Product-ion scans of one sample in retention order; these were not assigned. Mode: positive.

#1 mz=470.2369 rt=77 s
+++ (above 33% of base peak):
152.060 187.105 427.246 455.238 127.087 315.172 244.132 383.202 155.083 141.103 153.067 326.680 86.060 171.079 414.194 384.201 203.104 227.123 190.069 311.168 147.074 226.151 245.138 197.101 313.083
++ (8-33%):
347.689 189.088 299.158 100.042 272.063 86.097 361.678 355.162 360.196 439.125 90.052

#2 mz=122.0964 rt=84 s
+++ (above 33% of base peak):
105.070 103.054 77.039
++ (8-33%):
105.045 79.053 95.050 118.068 78.047
+ (below 8%):
112.038 81.035 98.996 99.946 96.990 104.057

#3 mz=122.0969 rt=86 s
+++ (above 33% of base peak):
105.070 103.054 79.055 77.038
++ (8-33%):
105.047 95.048 104.063
+ (below 8%):
78.043 118.065 96.996 120.079 78.984 96.053 107.076 91.054 118.922 92.054 107.949

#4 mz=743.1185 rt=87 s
+++ (above 33% of base peak):
622.028
++ (8-33%):
105.071 122.096 623.034
+ (below 8%):
477.985 599.654 465.968 512.227 540.009 570.565 80.065 223.110 242.121 302.112 534.479 138.056 417.080 297.114 480.186 559.159 306.047 527.164 353.100 626.280 725.317 420.130 425.213 153.109 413.970 448.184 187.035 431.075 525.230 664.073 610.374 677.965

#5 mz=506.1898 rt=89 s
+++ (above 33% of base peak):
318.129 86.061 171.075 143.083
++ (8-33%):
242.114 129.101 113.068 205.083 328.126 200.177 173.057 388.749 348.196 127.089 130.052 129.062 120.080 282.902 320.909 119.011 334.097 152.049 351.203 280.097 356.196 96.044 187.073 165.102 84.079 160.073 315.952 112.052 167.085 320.134 345.183 161.072

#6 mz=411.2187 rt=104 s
+++ (above 33% of base peak):
127.086 280.114
++ (8-33%):
226.128 84.079 143.083 129.105 255.144 155.081 171.077 166.084 400.224 258.846 257.119 86.099 162.087 112.084 234.112 115.086 311.180 126.068 224.097 301.148 336.128 179.084 141.108 297.075 299.036 267.158 312.126 382.226 223.159 401.249 154.126 139.039 143.122 189.085

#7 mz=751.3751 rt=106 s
+++ (above 33% of base peak):
751.379
++ (8-33%):
301.189 244.173 717.183 355.133 210.121 436.982 136.066 605.267 469.257 482.244 294.103 664.561 145.095 451.265 177.035 352.157 357.086 504.257 169.059 112.050 227.120 376.055 406.125 542.444 395.068 453.063 456.150 463.222 470.304 486.138 155.085 677.297 364.128 457.995 536.905

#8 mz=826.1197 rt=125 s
+++ (above 33% of base peak):
622.030 188.071
++ (8-33%):
623.026 205.097
+ (below 8%):
189.072 624.033 539.999 280.118

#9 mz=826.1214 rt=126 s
+++ (above 33% of base peak):
622.028 188.071
++ (8-33%):
205.097 623.033 189.073
+ (below 8%):
146.059 624.027 280.119 144.082 540.004 206.101 203.056 625.034 249.063

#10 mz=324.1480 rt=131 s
+++ (above 33% of base peak):
120.082 110.070 130.066 129.102 84.080
++ (8-33%):
122.072 112.050 175.118 85.084 206.167 234.156 121.078 306.159 101.110 166.059 248.180 251.154 177.104 263.092 312.175 267.134 84.045 190.028 185.115 261.074 191.115 195.088 211.160 228.063 255.969 169.106 173.087 156.080 180.110 212.009 180.030

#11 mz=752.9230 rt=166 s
+++ (above 33% of base peak):
215.139 588.302 344.181 340.159
++ (8-33%):
453.243 639.354 638.353 635.342 654.372 217.134 625.370 653.378 199.103 317.198 750.371 522.259 636.353 201.122 227.098 341.164 315.088 469.145 550.303 618.327 546.293 273.162 129.064 424.223 652.218 425.248 549.263 437.198 357.186 732.285 465.233 312.180

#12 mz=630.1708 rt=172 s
+++ (above 33% of base peak):
303.086 331.099 476.115 304.091
++ (8-33%):
325.071 483.110 85.028 153.018 129.054 177.053 477.121
+ (below 8%):
449.150 345.095 487.122 129.102 245.132 377.057 371.206 521.097 261.058 337.051 396.076 419.059 120.079 401.078 299.196 461.245 86.096 340.073 437.749 504.090 630.165 465.141 86.032 341.032 627.309

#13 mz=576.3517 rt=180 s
+++ (above 33% of base peak):
302.150 404.725
++ (8-33%):
86.096 405.231 461.272 246.124 231.172 188.066 232.177 447.271 323.211 356.188 429.050 462.273 509.272 391.750 245.142 390.238 479.241
+ (below 8%):
530.246 574.295 224.104 183.154 188.111 444.128 345.169 405.072 477.181 331.186 371.223 412.759 422.077 489.166 228.178 406.726 477.285

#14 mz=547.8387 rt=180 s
+++ (above 33% of base peak):
376.216 231.169
++ (8-33%):
86.096 132.079 183.147 377.209 546.270 362.219 432.754 361.159 461.244 341.167 264.167 287.150 433.262 419.249 336.983 513.236 419.304 393.228 420.267 508.777 227.103 159.089 232.119 240.141 313.698 118.089 275.062 305.098 414.167 173.110 328.239 539.944 246.081 296.242

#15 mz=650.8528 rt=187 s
+++ (above 33% of base peak):
230.114 300.192
++ (8-33%):
337.224 201.122 365.225 183.151 512.300 231.115 245.129 173.129 213.088 102.052 115.084 594.329 136.079 647.364 385.208 574.286 610.338 219.107 338.238 544.830 235.132 573.161 527.099 442.970 628.781 174.134 494.725 317.168 509.245 172.963 270.189 501.286 544.188 425.849

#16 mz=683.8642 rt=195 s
+++ (above 33% of base peak):
86.096 120.080 371.191
++ (8-33%):
231.170 406.709 448.284 182.080 376.234 147.075 185.164 510.807 423.242 259.187 227.098 614.317 452.160 138.068 384.242 295.163 308.162 472.554 480.238 297.093 301.184 404.177 213.139 440.267 477.286 484.925 131.114 249.039 472.763 165.051 213.124 307.155 466.263

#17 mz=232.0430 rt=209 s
+++ (above 33% of base peak):
217.019
++ (8-33%):
189.025 188.025 107.043 148.903 125.062 163.943 133.976 144.094 190.036 218.024 179.034 232.046 156.141
+ (below 8%):
138.091 116.943 184.931

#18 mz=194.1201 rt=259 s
+++ (above 33% of base peak):
135.045 107.048
++ (8-33%):
136.046 126.916 99.984 124.118
+ (below 8%):
170.917 77.040 106.972 92.902 172.946 120.055 141.007 154.941 137.083 119.060

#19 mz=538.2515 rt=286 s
+++ (above 33% of base peak):
538.251
++ (8-33%):
520.236 502.234 521.247
+ (below 8%):
406.998 414.708 80.948 251.158 218.080 518.275 351.209 497.779 415.993 220.129 255.924 86.095 352.915 184.072 387.071 522.256 136.917 332.944 400.087 401.264 428.829 520.384 282.880 463.201 465.262 322.841

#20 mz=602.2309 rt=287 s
+++ (above 33% of base peak):
544.265
++ (8-33%):
545.263 546.268 377.653 520.811 465.269
+ (below 8%):
300.197 367.182 159.006 164.929 425.859 361.907 100.948 401.264 461.011 468.678 581.233 594.767 258.869 539.256 464.264 430.218 544.394 548.277 262.931 526.179 520.738 545.534 432.890 571.260 358.139

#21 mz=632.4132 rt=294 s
+++ (above 33% of base peak):
355.263
++ (8-33%):
465.253 356.267 373.274 431.277 447.243
+ (below 8%):
374.276 466.256 357.270 432.280 337.250 483.261 429.233 245.151 213.164 428.270 159.114 448.254

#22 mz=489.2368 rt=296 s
+++ (above 33% of base peak):
431.278 465.253 453.257 447.243 80.948
++ (8-33%):
454.262 432.284 433.254 82.945 466.256 472.278 179.039 355.268 212.152 429.232 411.421 449.288 458.243 489.233 337.251 185.134
+ (below 8%):
448.234 403.252 379.170 429.191 83.060 287.254 449.258 447.726 377.192 402.225 413.223 457.003 177.128 277.184 295.249

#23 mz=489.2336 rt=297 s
+++ (above 33% of base peak):
465.251 447.245 431.275 453.261 80.947
++ (8-33%):
433.233 466.251 201.168 429.232 454.269 483.267 430.238 457.258 355.273 337.249 227.145 408.097 456.247 93.069 197.127 420.739 159.089 420.221 195.119 180.036 411.227 285.111 405.709 430.452 459.058 471.210 82.943 83.020 137.093 306.999 317.090

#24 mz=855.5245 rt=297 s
+++ (above 33% of base peak):
855.530 465.254
++ (8-33%):
447.240 483.268 136.074 453.258 431.279 355.256 198.090 448.242 389.140 445.195 432.269
+ (below 8%):
766.228 613.297 651.886 415.218 581.357 765.828 414.202 797.178 152.056 355.132 501.763 129.104 754.362 195.112 853.368 328.105 445.286 848.446 405.194 443.231 368.161 478.289 171.115

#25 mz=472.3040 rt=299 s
+++ (above 33% of base peak):
431.275 472.299
++ (8-33%):
432.278 355.265 465.253 449.288 118.077 93.070 455.295 466.254 431.199 121.033 161.135 148.120 419.231 99.051 157.994 210.140 188.916 437.239
+ (below 8%):
140.066 433.241 448.250 90.976 213.168 264.987 221.109 236.892 411.214 187.073 356.269 198.942

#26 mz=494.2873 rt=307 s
+++ (above 33% of base peak):
494.290
++ (8-33%):
465.245 158.963 196.985 287.086
+ (below 8%):
259.893 322.958 438.257 320.889 353.172 352.862 451.253 289.114 133.100 200.900 277.117 359.110 223.039 140.065 235.103 280.090 223.094 253.170 245.065 453.268 350.921 390.814 394.209 426.822 231.038 418.120 392.822

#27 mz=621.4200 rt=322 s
+++ (above 33% of base peak):
540.005 477.992
++ (8-33%):
393.969 558.024 455.988 621.423 331.951 415.977 289.947 395.962 250.908 542.009 373.961 80.948 476.004 541.019 352.959 395.040
+ (below 8%):
333.954 392.043 472.789 559.009 612.836 145.017 413.952 187.077 218.078 537.902 187.947 207.006 274.936 532.756 617.811 128.952 291.949 228.971

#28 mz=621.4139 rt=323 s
+++ (above 33% of base peak):
540.007 477.987
++ (8-33%):
455.988 393.966 475.990 558.019 413.979 270.982 621.422 351.961 415.967 478.987 291.944 247.933 267.940 457.981 391.970 394.976 352.941 309.948 611.855 373.967 476.999 331.939 496.000
+ (below 8%):
559.022 311.947 288.925 292.845 488.799 140.978 541.019 269.938 570.122 180.968 246.929

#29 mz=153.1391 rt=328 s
+++ (above 33% of base peak):
153.137
++ (8-33%):
135.031 84.081 136.930 110.085

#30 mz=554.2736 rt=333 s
+++ (above 33% of base peak):
140.069
++ (8-33%):
437.196 511.109 502.950 478.858 306.844 220.950 187.973 532.754 256.135 96.076 136.060 221.115 258.140 419.806 343.819 416.240 168.918 305.027
+ (below 8%):
222.876 262.949 388.117 551.141 250.039 344.984 362.868 381.190 324.105 383.677 438.168 484.719 80.946 142.050 292.848 341.203 351.007

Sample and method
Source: Propionibacterium humerusii
Mass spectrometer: maXis
Method: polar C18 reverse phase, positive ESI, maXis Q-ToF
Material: bacterial culture
Medium: fecal culture medium with bile salts
Extract: methanol
Time: 72 h anaerobic incubation
Strain: Propionibacterium acnes HL037PA2
Data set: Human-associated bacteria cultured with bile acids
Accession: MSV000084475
